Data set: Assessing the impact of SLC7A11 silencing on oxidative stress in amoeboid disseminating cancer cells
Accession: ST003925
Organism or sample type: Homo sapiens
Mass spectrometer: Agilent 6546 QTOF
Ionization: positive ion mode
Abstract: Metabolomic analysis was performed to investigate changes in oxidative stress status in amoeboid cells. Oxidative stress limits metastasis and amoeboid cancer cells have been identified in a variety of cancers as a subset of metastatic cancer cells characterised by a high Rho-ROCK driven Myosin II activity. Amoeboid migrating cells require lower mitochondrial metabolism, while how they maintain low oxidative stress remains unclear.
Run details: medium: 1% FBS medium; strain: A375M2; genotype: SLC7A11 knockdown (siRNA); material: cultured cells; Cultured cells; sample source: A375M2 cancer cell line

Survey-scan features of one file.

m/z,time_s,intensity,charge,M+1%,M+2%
251.100,587,7.0e3,-,-,-
429.141,587,7.0e3,-,-,-
176.979,587,6.7e3,-,-,-
118.946,588,7.9e3,-,-,-
626.768,588,7.8e3,-,-,-
264.130,588,6.1e3,-,-,-
299.066,588,5.4e3,-,-,-
230.889,588,5.3e3,-,-,-
127.072,589,6.5e3,-,-,-
169.075,589,5.7e3,-,-,-
619.409,590,7.9e3,-,-,-
565.280,590,5.9e3,-,-,-
200.928,590,5.9e3,-,-,-
233.890,590,5.1e3,-,-,-
197.923,590,4.8e3,-,-,-
802.727,590,4.5e3,-,-,-
246.933,591,1.3e4,-,-,-
102.942,591,6.7e3,-,-,-
326.867,591,5.3e3,-,-,-
572.855,592,4.5e3,-,-,-
239.965,593,1.0e4,-,-,-
269.112,593,9.5e3,-,-,-
300.215,594,1.2e4,-,-,-
495.238,594,1.2e4,1,32,-
118.927,594,8.4e3,-,-,-
302.890,594,6.2e3,-,-,-
169.096,594,5.1e3,-,-,-
117.930,595,1.2e4,-,-,-
304.885,595,7.7e3,-,-,-
239.124,595,4.7e3,-,-,-
520.328,596,9.3e3,-,-,-
498.800,596,8.0e3,2,63,-
334.220,597,1.6e4,-,-,-
561.182,597,6.8e3,-,-,-
136.930,598,8.8e3,-,-,-
416.225,598,6.6e3,-,-,-
288.179,600,1.5e4,-,-,-
609.303,600,5.9e3,-,-,-
507.238,600,4.7e3,-,-,-
109.942,601,9.1e3,-,-,-
